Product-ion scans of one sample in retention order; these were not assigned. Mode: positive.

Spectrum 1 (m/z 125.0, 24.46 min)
- INTENSE, above 30% of base peak: 96.9 106.9
- MODERATE, 5-30%: 68.8 78.8 80.8 82.9 124.9
- FAINT, below 5%: 66.9 84.0

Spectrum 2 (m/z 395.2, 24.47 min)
- INTENSE, above 30% of base peak: 335.3 377.3 395.4
- MODERATE, 5-30%: 121.1 122.9 130.9 132.8 145.0 147.1 158.9 161.1 173.0 190.2 192.9 207.0 213.2 223.0 237.1 241.1 251.1 255.3 265.1 269.1 273.3 277.1 281.2 295.2 297.1 305.2 307.1 321.1 333.2 336.3 337.2 349.3 359.2

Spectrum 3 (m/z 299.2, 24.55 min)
- INTENSE, above 30% of base peak: 98.9 254.2 268.3 281.2
- MODERATE, 5-30%: 99.9 187.1 189.0 199.4 201.2 209.2 213.2 223.3 225.1 229.2 235.1 238.0 239.1 241.3 245.1 253.1 255.9 263.0 270.5 271.3 282.2 284.4
- FAINT, below 5%: 97.1 109.0 112.9 123.0 145.0 173.0 189.8 198.8 231.1 283.2

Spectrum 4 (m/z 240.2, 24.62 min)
- INTENSE, above 30% of base peak: 94.9 109.0 122.9 182.9 222.1 240.0
- MODERATE, 5-30%: 80.9 82.9 97.0 134.0 157.8 165.0 196.8 198.1 199.0 212.0 225.1 225.8
- FAINT, below 5%: 90.0 153.9 210.9

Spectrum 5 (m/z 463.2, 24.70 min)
- INTENSE, above 30% of base peak: 445.4
- MODERATE, 5-30%: 177.0 399.5 417.4 427.4
- FAINT, below 5%: 403.4

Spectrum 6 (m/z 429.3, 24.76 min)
- INTENSE, above 30% of base peak: 393.4 411.3
- MODERATE, 5-30%: 157.0 159.1 161.1 163.1 175.0 185.0 197.2 199.1 201.2 215.2 229.1 243.2 253.1 257.2 271.2 295.2 369.4 383.4
- FAINT, below 5%: 135.1 149.0 173.0 187.1 189.0 203.1 211.2 213.1 217.3 239.1 247.1 267.0 285.2 313.2 341.1 351.3

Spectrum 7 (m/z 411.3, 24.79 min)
- INTENSE, above 30% of base peak: 393.3
- MODERATE, 5-30%: 175.1 185.1 203.2 229.1 239.2 253.1 255.4 275.3 295.3 309.3 353.3 396.3
- FAINT, below 5%: 131.0 135.0 157.1 161.2 163.0 183.0 189.2 199.0 201.1 210.4 215.0 217.2 225.1 233.1 257.1 271.4 273.2 307.4 323.1 341.2 351.2 375.3 383.3

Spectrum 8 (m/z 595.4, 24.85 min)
- INTENSE, above 30% of base peak: 469.3 509.3 595.5
- MODERATE, 5-30%: 170.9 235.1 271.2 331.2 332.3 347.1 375.2 410.4 423.5 433.4 437.3 507.3 510.5 519.2 521.4 523.3 535.4 577.3 578.1 579.5
- FAINT, below 5%: 194.9 201.0 219.2 230.0 243.2 309.4 351.4 435.2 450.4 458.7 493.3 533.4 537.3

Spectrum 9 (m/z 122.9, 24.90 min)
- INTENSE, above 30% of base peak: 80.8 81.8 94.9 123.0
- MODERATE, 5-30%: 66.8
- FAINT, below 5%: 56.9 104.9

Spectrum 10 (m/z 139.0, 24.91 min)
- INTENSE, above 30% of base peak: 96.8 97.9 121.0 138.9
- MODERATE, 5-30%: 92.9 94.9 108.9 111.0
- FAINT, below 5%: 56.9 68.7 80.9 82.8 98.9 121.9

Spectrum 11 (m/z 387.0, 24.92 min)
- INTENSE, above 30% of base peak: 128.0 171.9 183.8
- MODERATE, 5-30%: 115.9 190.1 255.0 259.8 265.9 267.9 272.1 311.1 368.2 369.4
- FAINT, below 5%: 201.8 204.1 271.1 329.4 357.0

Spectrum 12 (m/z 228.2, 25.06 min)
- INTENSE, above 30% of base peak: 87.9 102.0 116.0
- MODERATE, 5-30%: 73.9 82.8 84.9 96.9 99.9 111.1 130.0 144.0 158.1 172.2 186.1 210.1 228.2
- FAINT, below 5%: 70.8 80.9 95.0 107.0 121.0 124.9 153.2 163.1 210.9 212.9

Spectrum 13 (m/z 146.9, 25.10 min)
- INTENSE, above 30% of base peak: 105.7
- MODERATE, 5-30%: 119.0 146.9

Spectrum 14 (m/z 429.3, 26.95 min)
- INTENSE, above 30% of base peak: 411.3
- MODERATE, 5-30%: 175.2 221.2 257.1 271.2 313.3 333.3 341.1 369.5 383.3 393.4
- FAINT, below 5%: 217.1 229.1 243.1 253.2 273.1 289.2 299.2 357.2

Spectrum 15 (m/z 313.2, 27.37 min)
- INTENSE, above 30% of base peak: 94.9 109.0 257.2
- MODERATE, 5-30%: 96.8 102.9 110.9 123.0 125.0 131.0 135.1 137.1 145.0 150.9 164.9 173.0 201.3 215.0 221.1 237.2 239.1 294.6 295.2
- FAINT, below 5%: 99.0 117.0 140.9 159.8 179.2 267.0 313.2

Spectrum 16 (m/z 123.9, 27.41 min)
- INTENSE, above 30% of base peak: 82.9 123.9
- MODERATE, 5-30%: 80.9 81.9
- FAINT, below 5%: 54.7 66.9 94.8 96.0 96.8 106.7

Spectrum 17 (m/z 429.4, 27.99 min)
- INTENSE, above 30% of base peak: 165.0 411.4
- MODERATE, 5-30%: 149.0 163.0 175.0 190.9 205.1 219.0 341.0 393.3 401.4
- FAINT, below 5%: 136.9 158.9 177.0 178.9 187.0 201.0 215.1 233.0 247.2 275.2 289.1 303.2 317.4

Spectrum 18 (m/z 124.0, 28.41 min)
- INTENSE, above 30% of base peak: 82.9 123.8
- MODERATE, 5-30%: 81.9
- FAINT, below 5%: 95.4 106.8

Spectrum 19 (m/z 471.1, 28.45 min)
- INTENSE, above 30% of base peak: 172.0 268.0
- MODERATE, 5-30%: 190.0 266.1 285.9 319.0 395.2

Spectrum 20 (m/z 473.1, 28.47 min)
- INTENSE, above 30% of base peak: 171.9 270.0
- MODERATE, 5-30%: 174.0 192.0 204.1 267.9 270.9 319.1 395.1 397.1 417.6 429.0
- FAINT, below 5%: 203.3 269.1

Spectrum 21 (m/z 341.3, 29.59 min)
- INTENSE, above 30% of base peak: 108.8 110.9 122.9 285.2
- MODERATE, 5-30%: 97.0 102.9 137.0 151.1 165.0 179.3 181.2 191.1 200.9 209.3 215.2 229.3 265.1 323.1
- FAINT, below 5%: 125.0 135.0 139.1 162.7 193.1 218.2 227.0 239.2 249.3 253.4 280.3 299.0 304.8 325.9

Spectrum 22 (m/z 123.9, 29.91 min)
- INTENSE, above 30% of base peak: 82.9 123.9
- MODERATE, 5-30%: 82.1
- FAINT, below 5%: 81.1 96.9

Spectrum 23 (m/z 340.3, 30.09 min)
- INTENSE, above 30% of base peak: 101.9 115.9 158.1 186.2 200.1 214.3 228.0 242.2 256.2 270.3 284.5 298.3
- MODERATE, 5-30%: 107.0 121.0 123.0 124.9 130.0 135.2 144.0 148.9 172.0 187.1 196.2 205.1 213.6 322.0 323.1 340.5
- FAINT, below 5%: 86.4 100.0 137.1 151.1 156.0 162.9 208.9 303.2

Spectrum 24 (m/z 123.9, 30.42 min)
- INTENSE, above 30% of base peak: 82.9 123.8
- MODERATE, 5-30%: 81.1 81.9
- FAINT, below 5%: 96.0 96.9

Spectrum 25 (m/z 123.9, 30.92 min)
- INTENSE, above 30% of base peak: 82.8 124.0
- MODERATE, 5-30%: 80.9 81.9
- FAINT, below 5%: 95.0 106.9

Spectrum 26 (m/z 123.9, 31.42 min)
- INTENSE, above 30% of base peak: 82.8 123.9
- MODERATE, 5-30%: 81.9 96.0

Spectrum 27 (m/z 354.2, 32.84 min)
- INTENSE, above 30% of base peak: 313.2
- MODERATE, 5-30%: 312.4 330.4 331.2

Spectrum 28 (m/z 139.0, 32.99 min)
- INTENSE, above 30% of base peak: 97.9
- MODERATE, 5-30%: 97.0 108.9 120.9 138.9
- FAINT, below 5%: 93.0 94.8 110.8

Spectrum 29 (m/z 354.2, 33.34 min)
- INTENSE, above 30% of base peak: 313.3
- MODERATE, 5-30%: 312.3 330.2 331.1

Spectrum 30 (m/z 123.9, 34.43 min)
- INTENSE, above 30% of base peak: 82.8 124.0
- MODERATE, 5-30%: 81.2 82.0 95.0
- FAINT, below 5%: 93.8 97.0

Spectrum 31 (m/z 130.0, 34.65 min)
- INTENSE, above 30% of base peak: 73.9 130.0
- MODERATE, 5-30%: 56.8

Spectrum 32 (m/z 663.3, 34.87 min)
- INTENSE, above 30% of base peak: 551.4 607.3
- MODERATE, 5-30%: 495.4 647.4 648.4

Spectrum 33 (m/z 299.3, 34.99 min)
- INTENSE, above 30% of base peak: 202.2 238.0 281.2
- MODERATE, 5-30%: 95.0 146.9 151.0 159.2 181.0 203.2 213.2 227.9 235.0 242.7 254.5 257.2 259.0 271.4 282.6
- FAINT, below 5%: 100.1 123.0 173.1 195.1 211.1 217.6 230.3 263.2

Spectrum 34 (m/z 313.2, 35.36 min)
- INTENSE, above 30% of base peak: 252.2
- MODERATE, 5-30%: 95.0 100.1 150.8 181.0 183.1 193.1 196.9 209.0 255.2 257.2 259.1 265.4 272.2 295.1
- FAINT, below 5%: 160.9 179.1 237.0 268.1

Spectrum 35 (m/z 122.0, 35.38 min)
- INTENSE, above 30% of base peak: 122.0
- MODERATE, 5-30%: 80.9 93.0 94.9 103.8
- FAINT, below 5%: 67.8 79.0 93.9 104.9 106.9

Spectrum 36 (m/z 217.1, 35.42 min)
- INTENSE, above 30% of base peak: 217.1
- MODERATE, 5-30%: 109.8 119.1 159.1 173.1 175.1 175.9 189.1 199.2
- FAINT, below 5%: 90.9 95.0 111.0 120.9 129.1 132.7 135.0 144.2 147.1 149.1 156.8 160.1 160.9 163.2 164.2 171.0 174.0 200.0 203.0

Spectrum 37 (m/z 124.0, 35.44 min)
- INTENSE, above 30% of base peak: 82.8 124.0
- MODERATE, 5-30%: 105.8
- FAINT, below 5%: 97.0 106.9

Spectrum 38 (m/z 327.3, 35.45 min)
- INTENSE, above 30% of base peak: 266.0 282.2
- MODERATE, 5-30%: 211.0 253.0 265.0 267.3 309.2
- FAINT, below 5%: 116.9 123.0 137.0 181.0 183.2 186.2 195.1 197.1 239.0 245.9 269.1

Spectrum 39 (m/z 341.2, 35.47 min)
- INTENSE, above 30% of base peak: 209.0 280.1 296.3
- MODERATE, 5-30%: 117.0 179.2 180.8 183.0 189.2 193.0 197.1 207.1 211.1 223.1 225.1 235.0 237.2 240.2 241.1 253.0 267.0 281.2 283.2 295.5 300.0 323.2
- FAINT, below 5%: 109.0 118.9 138.1 191.0 213.0 239.1 282.4 294.4 309.3

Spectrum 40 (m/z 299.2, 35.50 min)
- INTENSE, above 30% of base peak: 254.1 268.2
- MODERATE, 5-30%: 238.0 281.1 282.2

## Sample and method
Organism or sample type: Hypericum perforatum
Mass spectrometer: LTQ
Preparation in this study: Botanical extracts fractionated by chromatography, selected by DPPH antioxidant assay; LC-MS/MS on an LTQ instrument.
Run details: material: aerial parts; method: LTQ LC-MS/MS
Study: Incorporating LC-MS/MS Analysis and the Dereplication of Natural Product Samples into an Upper-Division Undergraduate Laboratory Course
